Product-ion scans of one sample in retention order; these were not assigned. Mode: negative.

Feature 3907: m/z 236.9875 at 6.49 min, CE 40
(116.9285,408);(138.9877,184);(194.9819,71);
(201.0714,505);(202.0788,1000);(203.0871,892);
(236.9881,86)

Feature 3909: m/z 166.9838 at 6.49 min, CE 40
(68.9961,170);(120.9428,220);(138.9529,245);
(148.9735,1000);(166.9841,958)

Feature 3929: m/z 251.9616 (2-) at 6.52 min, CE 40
(78.9592,352);(111.0201,1000);(112.0238,48);
(198.9055,72);(201.0714,136);(202.0788,350);
(203.0871,296);(260.8611,92);(278.8718,570);
(279.8727,95);(280.8695,59);(392.9034,113);
(410.9150,53)

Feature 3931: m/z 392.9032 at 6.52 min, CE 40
(78.9591,73);(198.9054,65);(201.0716,67);
(202.0788,182);(203.0868,165);(278.8716,1000);
(392.9035,233)

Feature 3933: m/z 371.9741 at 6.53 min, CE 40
(111.0088,316);(197.9585,41);(201.0714,393);
(202.0788,1000);(203.0869,920);(371.9727,41)

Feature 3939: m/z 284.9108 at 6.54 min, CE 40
(78.9593,49);(164.9059,48);(178.8845,85);
(196.8950,316);(201.0714,411);(202.0788,1000);
(203.0872,895)

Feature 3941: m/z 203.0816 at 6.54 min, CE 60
(59.0139,1000);(201.0715,405)

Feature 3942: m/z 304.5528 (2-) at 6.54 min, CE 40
(128.0360,77);(143.0460,75);(201.0714,427);
(202.0788,1000);(203.0867,936)

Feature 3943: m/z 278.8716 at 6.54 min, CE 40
(201.0718,449);(202.0788,1000);(203.0871,964);
(278.8720,207)

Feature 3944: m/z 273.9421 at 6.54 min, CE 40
(78.9591,46);(111.0204,55);(141.9731,53);
(185.9627,80);(201.0713,424);(202.0788,1000);
(203.0872,847)

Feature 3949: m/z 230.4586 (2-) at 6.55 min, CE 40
(78.9593,141);(201.0715,417);(202.0788,1000);
(203.0870,905)

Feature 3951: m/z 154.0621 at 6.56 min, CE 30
(154.0626,1000)

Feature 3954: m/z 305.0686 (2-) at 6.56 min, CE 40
(58.0302,57);(59.0141,58);(74.0247,151);
(86.0249,47);(99.0566,125);(100.0045,44);
(128.0353,459);(143.0464,449);(175.0185,42);
(179.0468,96);(201.0715,420);(202.0788,1000);
(203.0870,914);(210.0884,107);(232.9743,43);
(254.0793,129);(272.0907,244)

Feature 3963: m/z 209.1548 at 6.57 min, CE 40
(121.0298,79);(201.0713,445);(202.0788,1000);
(203.0870,854);(209.1550,87)

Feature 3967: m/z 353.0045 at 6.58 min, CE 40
(78.9591,163);(96.9700,113);(201.0714,436);
(202.0788,1000);(203.0869,862);(241.0124,56);
(255.0291,56);(353.0043,79)

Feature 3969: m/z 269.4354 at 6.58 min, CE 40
(78.9592,100);(201.0715,383);(202.0788,1000);
(203.0870,891)

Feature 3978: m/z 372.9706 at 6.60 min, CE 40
(67.0189,43);(111.0088,492);(198.9554,67);
(201.0717,452);(202.0788,1000);(203.0869,948);
(372.9699,113)

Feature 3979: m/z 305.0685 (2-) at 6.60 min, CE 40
(58.0300,152);(74.0249,267);(82.0301,55);
(86.0248,127);(87.0564,75);(97.0409,62);
(99.0566,276);(100.0040,70);(128.0355,807);
(129.0389,80);(135.0569,52);(141.0674,50);
(143.0464,1000);(144.0500,93);(146.0462,106);
(153.0670,73);(160.0073,117);(167.0470,54);
(179.0467,186);(197.0575,54);(201.0720,145);
(202.0788,388);(203.0869,319);(210.0889,194);
(254.0789,224);(272.0895,348);(273.0927,85);
(274.0958,58)

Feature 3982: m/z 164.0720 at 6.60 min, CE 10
(147.0454,418);(164.0713,1000)

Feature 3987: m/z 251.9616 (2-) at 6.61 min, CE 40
(78.9591,302);(111.0201,1000);(198.9060,69);
(201.0711,205);(202.0788,483);(203.0868,469);
(260.8612,124);(278.8720,683);(279.8724,61);
(392.9047,137)

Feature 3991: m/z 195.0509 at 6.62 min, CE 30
(75.0087,234);(176.8949,1000);(195.0513,526)

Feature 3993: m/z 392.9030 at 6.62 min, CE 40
(78.9592,85);(198.9053,73);(201.0715,159);
(202.0788,495);(203.0871,366);(260.8615,174);
(278.8720,1000);(392.9041,265)

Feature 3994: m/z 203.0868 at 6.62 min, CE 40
(59.0139,743);(74.0073,89);(117.0218,42);
(128.0356,36);(201.0718,478);(203.0869,1000)

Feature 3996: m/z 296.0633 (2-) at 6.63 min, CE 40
(58.0300,41);(74.0250,223);(99.0568,121);
(100.0043,57);(111.0092,316);(112.0127,116);
(127.0516,128);(128.0355,189);(143.0462,227);
(167.0833,85);(179.0475,107);(201.0717,390);
(202.0788,1000);(203.0871,863);(210.0894,136);
(211.0929,46);(254.0785,188);(272.0902,125)

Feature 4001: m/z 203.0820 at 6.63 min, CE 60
(59.0139,1000);(156.8778,62);(201.0719,798)

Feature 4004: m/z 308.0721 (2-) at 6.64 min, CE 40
(74.0248,53);(128.0357,68);(143.0462,130);
(201.0716,382);(202.0788,1000);(203.0874,837);
(272.0894,41);(308.0753,57)

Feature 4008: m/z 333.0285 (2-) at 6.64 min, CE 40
(74.0253,47);(100.0038,43);(111.9339,41);
(115.9112,94);(122.8880,43);(128.0357,432);
(143.0465,66);(175.0189,57);(184.9325,159);
(201.0716,478);(202.0788,1000);(203.0870,793);
(216.9708,203);(232.9534,355);(264.9240,72);
(304.0604,121);(361.9961,65)

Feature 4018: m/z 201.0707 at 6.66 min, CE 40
(59.0139,1000);(201.0717,114)

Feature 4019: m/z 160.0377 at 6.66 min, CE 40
(66.0100,330);(117.9288,152);(133.0273,1000);
(152.1022,96);(160.0396,666)

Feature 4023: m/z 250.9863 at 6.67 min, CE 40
(84.9910,91);(111.0091,264);(201.0716,368);
(202.0788,1000);(203.0871,930)

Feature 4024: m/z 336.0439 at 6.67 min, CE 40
(111.0089,322);(201.0714,461);(202.0788,1000);
(203.0867,839);(336.0450,95)

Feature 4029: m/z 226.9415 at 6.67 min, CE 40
(78.9591,830);(201.0712,445);(202.0788,1000);
(203.0868,814);(226.9427,81)

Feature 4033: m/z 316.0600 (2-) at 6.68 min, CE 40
(128.0363,74);(201.0720,418);(202.0788,1000);
(203.0872,862);(236.0649,42);(326.0446,44)

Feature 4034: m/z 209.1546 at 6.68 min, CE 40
(121.0300,113);(201.0714,462);(202.0788,1000);
(203.0874,892);(209.1554,122)

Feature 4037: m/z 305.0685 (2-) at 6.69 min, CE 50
(58.0297,238);(74.0247,417);(86.0251,101);
(87.0563,74);(97.0412,116);(99.0564,333);
(101.0722,61);(105.9971,55);(112.0405,73);
(127.0515,66);(128.0353,830);(129.0387,112);
(135.0565,80);(143.0462,965);(144.0495,141);
(146.0461,84);(153.0671,70);(160.0077,115);
(166.0990,64);(179.0469,212);(201.0716,427);
(202.0788,1000);(203.0870,870);(210.0882,194);
(211.0925,76);(254.0788,132);(272.0889,245);
(273.0908,101)

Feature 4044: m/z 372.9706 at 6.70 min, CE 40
(111.0090,289);(201.0712,400);(202.0788,1000);
(203.0870,764);(372.9675,44)

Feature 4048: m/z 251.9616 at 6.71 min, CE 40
(78.9591,125);(111.0203,246);(198.9051,42);
(201.0711,451);(201.0932,49);(202.0788,1000);
(202.1030,49);(203.0868,867)

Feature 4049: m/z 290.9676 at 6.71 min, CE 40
(78.9592,414);(96.9699,166);(158.9255,46);
(174.9807,85);(192.9910,49);(201.0715,451);
(202.0788,1000);(203.0872,886);(290.9679,199)

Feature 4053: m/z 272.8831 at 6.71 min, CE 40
(116.9286,1000);(201.0714,342);(202.0788,808);
(203.0865,772);(272.8836,226)

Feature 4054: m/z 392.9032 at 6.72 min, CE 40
(78.9592,113);(158.9255,47);(201.0712,356);
(202.0788,1000);(203.0867,804);(278.8714,274);
(392.9048,68)

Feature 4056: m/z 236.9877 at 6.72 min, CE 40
(116.9287,741);(138.9879,240);(194.9815,58);
(201.0714,428);(202.0788,1000);(203.0871,884);
(236.9900,75)

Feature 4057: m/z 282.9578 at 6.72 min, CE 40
(59.0138,213);(78.9592,289);(200.9546,214);
(201.0713,382);(202.0788,1000);(203.0872,824)

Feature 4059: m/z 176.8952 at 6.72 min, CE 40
(78.9593,858);(166.9072,222);(174.1873,246);
(176.8959,1000)

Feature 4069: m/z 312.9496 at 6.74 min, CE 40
(78.9592,448);(96.9698,41);(201.0717,402);
(202.0788,1000);(202.1029,52);(203.0873,909);
(211.0016,191);(312.9499,407)

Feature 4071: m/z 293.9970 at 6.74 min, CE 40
(111.0090,328);(154.9993,46);(201.0716,437);
(202.0788,1000);(203.0873,833);(293.9970,167)

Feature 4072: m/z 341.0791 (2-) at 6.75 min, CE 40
(201.0717,402);(202.0788,1000);(203.0874,836)

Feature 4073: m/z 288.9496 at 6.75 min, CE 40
(192.9617,74);(198.9547,117);(201.0716,343);
(202.0788,1000);(203.0519,43);(203.0872,790);
(216.9654,66)

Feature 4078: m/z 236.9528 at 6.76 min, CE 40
(116.9287,543);(138.9878,208);(201.0714,392);
(202.0788,1000);(203.0870,839)

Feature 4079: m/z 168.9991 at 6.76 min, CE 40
(96.9602,222);(109.9868,388);(125.0100,1000);
(126.9892,936)

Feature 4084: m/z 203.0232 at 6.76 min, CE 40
(59.0139,1000);(201.0713,900);(203.0236,170)

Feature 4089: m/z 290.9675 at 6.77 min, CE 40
(78.9592,318);(96.9696,101);(158.9264,48);
(201.0712,350);(202.0788,1000);(203.0869,782)

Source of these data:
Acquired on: Thermo Orbitrap Exploris 120
Preparation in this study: Cells extracted with cold 80% methanol, sonicated, dried and reconstituted. HILIC (Z-HILIC) LC with Orbitrap Exploris 120, negative ESI, full scan m/z 70-1050 at 120000 resolution, data-dependent MS2.
Sample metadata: run type: pooled QC; material: Tumor cells; chromatography: HILIC; Atlantis Premier BEH Z-HILIC Column (2.1 × 100 mm, 1.7 μm)
Title: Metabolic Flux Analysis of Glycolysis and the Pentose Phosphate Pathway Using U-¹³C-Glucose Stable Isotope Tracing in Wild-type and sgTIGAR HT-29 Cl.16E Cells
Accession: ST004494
